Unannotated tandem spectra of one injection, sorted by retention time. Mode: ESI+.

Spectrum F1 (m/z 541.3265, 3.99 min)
**ABUNDANT, over 50%** 89.0599 133.0854 215.1278
**LESS ABUNDANT, 10 to 50%** 124.0804 155.0984 166.0915 177.1124 199.1271 216.1303 221.1368 259.1532 303.1785 523.3113 524.3137
**LOW ABUNDANCE, up to 10%** 144.0786 146.0951 210.1162 243.1511

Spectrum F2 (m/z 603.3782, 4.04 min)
**ABUNDANT, over 50%** 215.1276
**LESS ABUNDANT, 10 to 50%** 133.0870 216.1324 259.1555 303.1778 567.3366 585.3478 603.3777
**LOW ABUNDANCE, up to 10%** 89.0585 125.0954 177.1126 197.1169 241.1437 347.2073 568.3362 586.3535 601.3431 601.6689

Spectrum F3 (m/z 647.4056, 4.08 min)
**ABUNDANT, over 50%** 215.1271
**LESS ABUNDANT, 10 to 50%** 89.0607 133.0850 259.1514 303.1828 611.3634 629.3745 647.4032
**LOW ABUNDANCE, up to 10%** 177.1088 197.1198 216.1308 221.1313 260.1590 285.1676 347.2160 479.2853 612.3676 630.3747

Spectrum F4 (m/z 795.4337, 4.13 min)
**ABUNDANT, over 50%** 206.1172 629.3699 647.3809 795.4389
**LESS ABUNDANT, 10 to 50%** 89.0567 107.0905 180.0526 207.1206 213.1079 277.1920 278.2098 545.2025 630.3726 648.3716 648.4147 682.8250 736.2384 792.4646

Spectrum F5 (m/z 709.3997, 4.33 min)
**ABUNDANT, over 50%** 709.4009
**LOW ABUNDANCE, up to 10%** 87.0444 125.0978 169.1246 173.1373 176.0706 177.1117 229.1414 405.1718 419.0699 424.9998 428.2122 454.6962 491.6007 569.6983 584.3060 706.3677 707.4230

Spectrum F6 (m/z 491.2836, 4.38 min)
**ABUNDANT, over 50%** 491.2820
**LOW ABUNDANCE, up to 10%** 102.0681 117.0711 143.1082 175.1134 235.1312 255.2090 274.2221 281.0954 346.1366 355.1699 412.3128 429.1173 430.3308 431.3037 431.3359 443.3120 472.3405

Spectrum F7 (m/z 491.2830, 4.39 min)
**ABUNDANT, over 50%** 491.2821
**LOW ABUNDANCE, up to 10%** 89.0607 120.0779 133.0869 143.1024 144.1129 161.1340 227.1702 253.1444 273.2202 383.2913 412.3206 426.6805 430.3333 431.3413 472.3264 489.2789 489.3335

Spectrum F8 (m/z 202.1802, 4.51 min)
**ABUNDANT, over 50%** 202.1818
**LESS ABUNDANT, 10 to 50%** 174.1828 184.1706
**LOW ABUNDANCE, up to 10%** 86.0604 102.0908 137.9668 173.0652

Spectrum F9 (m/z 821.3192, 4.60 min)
**ABUNDANT, over 50%** 821.3253
**LESS ABUNDANT, 10 to 50%** 818.3690
**LOW ABUNDANCE, up to 10%** 89.0582 168.0023 177.1168 187.1131 239.0839 343.1796 348.1699 359.6906 415.1638 431.1311 471.0827 760.2119 818.3198 818.4880 819.4025 819.4582

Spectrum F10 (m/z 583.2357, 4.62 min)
**ABUNDANT, over 50%** 583.2343
**LESS ABUNDANT, 10 to 50%** 80.0550 87.0431 89.0599 177.1130 199.1322 221.1381 305.1588 437.2327 464.1902 481.1957 523.2175 524.2137
**LOW ABUNDANCE, up to 10%** 128.0583 133.0933 259.1480 499.9981 567.8357

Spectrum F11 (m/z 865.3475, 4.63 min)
**ABUNDANT, over 50%** 865.3488
**LESS ABUNDANT, 10 to 50%** 133.0857 193.0498 863.4701
**LOW ABUNDANCE, up to 10%** 187.1161 255.0062 282.0512 332.1511 379.2015 486.1683 527.2354 649.2129 656.2913 717.2715 786.3500 856.5324 861.3907 861.4447

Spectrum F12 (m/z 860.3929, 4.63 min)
**ABUNDANT, over 50%** 193.0490 385.0974 429.1202 860.3875
**LESS ABUNDANT, 10 to 50%** 133.0861 143.1079 177.1103 183.1164 199.1522 204.0784 237.0816 430.1229 437.2140 473.1462 772.4012 800.3412 856.9465 858.4962

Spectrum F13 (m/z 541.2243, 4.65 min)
**ABUNDANT, over 50%** 541.2283
**LESS ABUNDANT, 10 to 50%** 133.0861 159.1149 481.2018 539.2044 539.2407
**LOW ABUNDANCE, up to 10%** 120.0927 129.0755 181.1101 188.1035 201.1232 239.1498 331.1705 361.1670 402.1932 421.1791 428.3112 482.2047

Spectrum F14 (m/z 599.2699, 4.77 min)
**ABUNDANT, over 50%** 599.2681
**LESS ABUNDANT, 10 to 50%** 89.0581 133.0883 160.1062 161.1229 177.1119 189.0433 217.1597 221.1392 311.1310 537.2251 539.2395 597.2749
**LOW ABUNDANCE, up to 10%** 225.1524 323.8403 392.1970 478.2190 596.3543

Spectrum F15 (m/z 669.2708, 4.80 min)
**ABUNDANT, over 50%** 609.2594 669.2780
**LESS ABUNDANT, 10 to 50%** 89.0583 133.0901 167.0926 489.2106 490.2133 549.2339
**LOW ABUNDANCE, up to 10%** 80.0520 119.0859 144.0764 169.0995 184.1385 272.1717 353.1971 509.3051 607.3734 610.2598

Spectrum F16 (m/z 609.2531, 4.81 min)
**ABUNDANT, over 50%** 609.2577
**LESS ABUNDANT, 10 to 50%** 89.0598 133.0862 142.0877 161.1364 166.0913 210.1166 261.1185 295.1725 471.2455 489.2074 511.3246 549.2302 550.2411 572.6157 606.3589 607.3551 607.4094

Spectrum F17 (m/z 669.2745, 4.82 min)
**ABUNDANT, over 50%** 669.2739
**LESS ABUNDANT, 10 to 50%** 177.1227 227.1428 609.2544 652.3725 666.3674 667.3848
**LOW ABUNDANCE, up to 10%** 93.0698 133.0837 143.0856 165.0934 185.1360 221.1318 245.9402 305.1900 373.1688 489.2121 514.1599

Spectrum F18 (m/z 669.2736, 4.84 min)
**ABUNDANT, over 50%** 669.2780
**LESS ABUNDANT, 10 to 50%** 124.0799 147.1146 154.0746 156.0715 177.1111 183.1399 287.1640 310.1806 470.2409 549.2332 609.2520 611.2738 666.3089 666.8766
**LOW ABUNDANCE, up to 10%** 133.0844 221.1387 227.1534

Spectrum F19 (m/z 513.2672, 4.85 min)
**ABUNDANT, over 50%** 513.2710
**LOW ABUNDANCE, up to 10%** 87.0453 96.0880 102.0437 111.0801 177.1159 182.1325 241.1915 298.1855 301.7117 343.0203 360.1478 380.8578 391.1821 419.1753 445.1803 457.3043 511.2522

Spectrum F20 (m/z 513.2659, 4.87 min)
**ABUNDANT, over 50%** 513.2646
**LESS ABUNDANT, 10 to 50%** 425.2017 443.2101 461.2231 462.2333
**LOW ABUNDANCE, up to 10%** 133.1079 145.0622 159.1181 243.1275 335.1785 376.2733 405.2610 426.1976 445.2190 490.2149 506.2592 511.2464 511.3342

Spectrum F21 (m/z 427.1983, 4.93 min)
**ABUNDANT, over 50%** 225.0050
**LESS ABUNDANT, 10 to 50%** 117.0736 141.1762 143.0326 145.0500 287.0509 370.2475 421.1458 425.2161
**LOW ABUNDANCE, up to 10%** 109.1028 167.0575 189.1053 251.0240 261.1835 319.1650 332.9341 365.1741 411.2871

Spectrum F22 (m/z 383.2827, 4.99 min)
**ABUNDANT, over 50%** 171.1379
**LESS ABUNDANT, 10 to 50%** 172.1422 365.2512
**LOW ABUNDANCE, up to 10%** 366.2584

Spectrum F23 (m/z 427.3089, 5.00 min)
**ABUNDANT, over 50%** 171.1376
**LESS ABUNDANT, 10 to 50%** 172.1398 409.2798
**LOW ABUNDANCE, up to 10%** 410.2829

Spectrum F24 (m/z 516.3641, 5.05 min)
**ABUNDANT, over 50%** 171.1379
**LESS ABUNDANT, 10 to 50%** 172.1411 497.3324 514.3589
**LOW ABUNDANCE, up to 10%** 89.0601 133.0859 177.1119 498.3357

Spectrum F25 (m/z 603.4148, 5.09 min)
**ABUNDANT, over 50%** 171.1379
**LESS ABUNDANT, 10 to 50%** 172.1413 585.3857 603.4143
**LOW ABUNDANCE, up to 10%** 89.0601 133.0858 177.1129 303.2159 586.3881

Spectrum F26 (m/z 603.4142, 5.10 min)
**ABUNDANT, over 50%** 171.1378
**LESS ABUNDANT, 10 to 50%** 172.1420 585.3846 603.4147
**LOW ABUNDANCE, up to 10%** 89.0599 133.0857 177.1107 586.3897

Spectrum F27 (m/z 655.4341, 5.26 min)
**ABUNDANT, over 50%** 371.2559
**LESS ABUNDANT, 10 to 50%** 98.9886 133.0997 147.1149 325.2503 326.2549 343.1306 353.2485 357.1440 372.2615 389.2659 390.2740
**LOW ABUNDANCE, up to 10%** 121.0992 189.1627 225.1661 354.2521 653.2769 655.4427

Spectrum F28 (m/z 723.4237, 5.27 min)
**ABUNDANT, over 50%** 411.2512
**LESS ABUNDANT, 10 to 50%** 412.2533 721.4321
**LOW ABUNDANCE, up to 10%** 133.0855 177.1106 285.1862 361.1863 371.2645 407.2870 413.2493 423.1861 429.2657 452.8548 544.1745 627.4125 663.4380 665.2978 675.3881

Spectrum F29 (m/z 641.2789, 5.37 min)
**ABUNDANT, over 50%** 639.3008 641.2808
**LOW ABUNDANCE, up to 10%** 129.0694 145.1011 199.1471 200.1500 201.1583 257.1902 259.1680 313.1900 325.2511 330.2161 345.2159 461.2210 519.2500 521.2412 579.2771 581.2618

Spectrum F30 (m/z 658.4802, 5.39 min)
**ABUNDANT, over 50%** 117.0905 175.1315
**LESS ABUNDANT, 10 to 50%** 89.0598 133.0834 177.1097 185.1554 234.1791 254.2245 291.2176 335.1555 349.1738 599.3941 644.4573 655.2441 655.2839
**LOW ABUNDANCE, up to 10%** 269.2178 623.0563 656.3300

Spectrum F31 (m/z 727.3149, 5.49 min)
**ABUNDANT, over 50%** 413.2659 727.3160
**LESS ABUNDANT, 10 to 50%** 225.1653 285.1852 414.2678 415.2685 607.2758 667.2963 668.3140 725.3428
**LOW ABUNDANCE, up to 10%** 89.0582 133.0839 177.1120 226.1647 323.2623 416.2810 668.2823 723.4185

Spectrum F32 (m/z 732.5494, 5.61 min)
**ABUNDANT, over 50%** 732.5508
**LESS ABUNDANT, 10 to 50%** 89.0624 117.0903 131.0702 133.0871 161.1327 169.0997 175.1373 190.1076 197.1357 230.1153 233.1741 335.2648 401.1644 520.3243 657.3112 729.4479 730.4341

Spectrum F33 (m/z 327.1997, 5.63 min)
**ABUNDANT, over 50%** 85.1024 91.0559 185.0305 199.0428 207.1730 325.1553 325.1852
**LESS ABUNDANT, 10 to 50%** 93.0682 105.0451 133.1058 135.1208 137.0919 159.0126 201.1596 209.0350 210.9118 259.1011 282.3535

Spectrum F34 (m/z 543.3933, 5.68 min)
**ABUNDANT, over 50%** 199.1693
**LESS ABUNDANT, 10 to 50%** 200.1731 525.3639
**LOW ABUNDANCE, up to 10%** 89.0595 133.0855 526.3672 543.3940

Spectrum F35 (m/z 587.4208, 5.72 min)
**ABUNDANT, over 50%** 199.1691
**LESS ABUNDANT, 10 to 50%** 200.1729 569.3905 587.4187
**LOW ABUNDANCE, up to 10%** 89.0601 133.0866 570.3938

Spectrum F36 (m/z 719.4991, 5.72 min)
**ABUNDANT, over 50%** 199.1694
**LESS ABUNDANT, 10 to 50%** 200.1726 719.4981
**LOW ABUNDANCE, up to 10%** 89.0596 133.0856 177.1136 701.4706 702.4690

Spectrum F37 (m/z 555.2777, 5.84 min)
**ABUNDANT, over 50%** 555.2806
**LESS ABUNDANT, 10 to 50%** 89.0581 131.0770 133.0849 177.1262 435.2351 495.2652 512.3114 512.8268 553.3002 553.3391
**LOW ABUNDANCE, up to 10%** 117.0714 141.1627 159.1139 472.3484 481.9115 496.2596 535.4164

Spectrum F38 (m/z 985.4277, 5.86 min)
**ABUNDANT, over 50%** 985.4285
**LESS ABUNDANT, 10 to 50%** 363.2312 925.4186 926.3898 982.4547 983.4454
**LOW ABUNDANCE, up to 10%** 128.0598 131.0835 178.0745 187.1147 219.1163 221.1324 423.2497 424.2595 484.2736 805.3854 865.4019 981.4971

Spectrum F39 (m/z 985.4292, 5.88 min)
**ABUNDANT, over 50%** 985.4240
**LESS ABUNDANT, 10 to 50%** 865.3705 983.4517
**LOW ABUNDANCE, up to 10%** 90.0667 198.1379 303.2113 335.1832 385.1669 624.3218 625.3055 685.3375 743.3605 806.3752 904.4232 923.4308 925.4166 940.4990 981.4368

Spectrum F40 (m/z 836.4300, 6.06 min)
**ABUNDANT, over 50%** 279.2106 760.3807
**LESS ABUNDANT, 10 to 50%** 129.0678 169.1009 280.2193 339.2346 399.2490 400.2589 459.2820 519.2977 699.3665 721.3599 737.4954 759.3799 779.3804 781.3570 832.5518 836.4293

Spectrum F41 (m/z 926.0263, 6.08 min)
**ABUNDANT, over 50%** 260.1577 274.0866 365.2442 371.1362 484.2238 565.3093 597.3051 625.3342 807.3857 865.4146 866.4327 867.3981
**LESS ABUNDANT, 10 to 50%** 171.1171 745.3856 805.4053 868.4067 881.5045 882.0114

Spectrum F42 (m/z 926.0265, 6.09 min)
**ABUNDANT, over 50%** 169.1016 359.2256 371.1387 425.2695 484.2220 505.2843 597.3099 625.3355 685.3542 745.3816 865.4317 866.3982 867.4059 867.4401 868.3936 882.5064 922.4817
**LESS ABUNDANT, 10 to 50%** 687.3411

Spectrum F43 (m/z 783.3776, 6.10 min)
**ABUNDANT, over 50%** 781.3998 783.3807
**LESS ABUNDANT, 10 to 50%** 541.3143 661.3616 663.3354 721.3754 723.3619 724.3591 781.4654
**LOW ABUNDANCE, up to 10%** 89.0615 129.0686 177.1138 229.1467 482.2916 603.3399 722.3765 779.5327 780.4607

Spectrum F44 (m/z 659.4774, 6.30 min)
**ABUNDANT, over 50%** 227.2006
**LESS ABUNDANT, 10 to 50%** 228.2040 659.4774
**LOW ABUNDANCE, up to 10%** 89.0600 133.0858 177.1120 641.4489 642.4512

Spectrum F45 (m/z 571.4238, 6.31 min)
**ABUNDANT, over 50%** 227.2006
**LESS ABUNDANT, 10 to 50%** 228.2041 553.3944
**LOW ABUNDANCE, up to 10%** 89.0600 133.0859 177.1128 554.3989 571.4258

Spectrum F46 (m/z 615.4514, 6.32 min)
**ABUNDANT, over 50%** 227.2006
**LESS ABUNDANT, 10 to 50%** 228.2039 597.4219 615.4516
**LOW ABUNDANCE, up to 10%** 89.0599 133.0859 177.1119 553.3933 598.4258

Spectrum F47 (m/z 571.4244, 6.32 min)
**ABUNDANT, over 50%** 227.2007
**LESS ABUNDANT, 10 to 50%** 228.2039 553.3957
**LOW ABUNDANCE, up to 10%** 89.0601 133.0856 177.1123 554.3982 571.4246

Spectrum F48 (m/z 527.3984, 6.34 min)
**ABUNDANT, over 50%** 227.2006
**LESS ABUNDANT, 10 to 50%** 228.2039 509.3688
**LOW ABUNDANCE, up to 10%** 89.0599 133.0863 510.3736 527.3997

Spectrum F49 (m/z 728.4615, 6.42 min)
**ABUNDANT, over 50%** 728.4635
**LESS ABUNDANT, 10 to 50%** 725.3709 726.3752
**LOW ABUNDANCE, up to 10%** 89.0599 133.0867 177.1141 199.0972 227.1994 287.1454 485.2861 545.3091 605.3336 606.3344 641.3477 665.3474 666.3499 724.9570 726.9289

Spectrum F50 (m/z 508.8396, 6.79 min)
**ABUNDANT, over 50%** 255.2318
**LESS ABUNDANT, 10 to 50%** 133.0853 227.1998 256.2367 507.2927
**LOW ABUNDANCE, up to 10%** 89.0598 166.0885 177.1135 188.1058 208.1438 211.2056 221.1444 309.1986 315.2181 337.2216 500.3214 506.3162 508.8359

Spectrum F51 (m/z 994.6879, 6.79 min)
**ABUNDANT, over 50%** 255.2310
**LESS ABUNDANT, 10 to 50%** 89.0598 133.0852 256.2340 994.6875
**LOW ABUNDANCE, up to 10%** 87.0445 175.1460 257.2361 875.4445 876.4294 935.4730 977.6394 978.6654 991.5654 992.5699

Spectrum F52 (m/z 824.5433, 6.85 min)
**ABUNDANT, over 50%** 824.5434
**LOW ABUNDANCE, up to 10%** 255.2317 256.2351 595.3326 820.5892

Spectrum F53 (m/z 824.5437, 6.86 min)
**ABUNDANT, over 50%** 824.5436
**LOW ABUNDANCE, up to 10%** 255.2314 256.2347 595.3272 820.5902 821.5936

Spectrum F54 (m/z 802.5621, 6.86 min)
**ABUNDANT, over 50%** 255.2320
**LESS ABUNDANT, 10 to 50%** 256.2347
**LOW ABUNDANCE, up to 10%** 89.0599 133.0853 177.1124 221.1371 387.3091 802.5612

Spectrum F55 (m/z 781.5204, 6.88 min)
**ABUNDANT, over 50%** 779.5146
**LESS ABUNDANT, 10 to 50%** 781.5225

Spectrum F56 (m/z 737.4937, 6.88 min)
**ABUNDANT, over 50%** 735.4881
**LESS ABUNDANT, 10 to 50%** 737.4940

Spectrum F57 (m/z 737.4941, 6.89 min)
**ABUNDANT, over 50%** 735.4875
**LESS ABUNDANT, 10 to 50%** 737.4942

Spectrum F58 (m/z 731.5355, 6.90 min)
**ABUNDANT, over 50%** 255.2319
**LESS ABUNDANT, 10 to 50%** 256.2360 731.5355
**LOW ABUNDANCE, up to 10%** 89.0596 133.0859 177.1114 713.5043 714.5099

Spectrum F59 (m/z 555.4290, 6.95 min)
**ABUNDANT, over 50%** 255.2318
**LESS ABUNDANT, 10 to 50%** 256.2357 537.3999
**LOW ABUNDANCE, up to 10%** 89.0601 133.0864 538.4042 555.4305

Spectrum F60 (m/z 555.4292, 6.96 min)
**ABUNDANT, over 50%** 255.2317
**LESS ABUNDANT, 10 to 50%** 256.2353 537.4002
**LOW ABUNDANCE, up to 10%** 89.0600 133.0856 177.1119 257.2382 538.4029 555.4296

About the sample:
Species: Homo sapiens
Acquired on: maXis
Study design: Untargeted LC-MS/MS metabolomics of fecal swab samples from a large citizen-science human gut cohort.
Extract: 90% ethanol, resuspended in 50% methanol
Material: feces
Clinical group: healthy
Dataset: AmericanGut3K dataset
Tags: Fecal
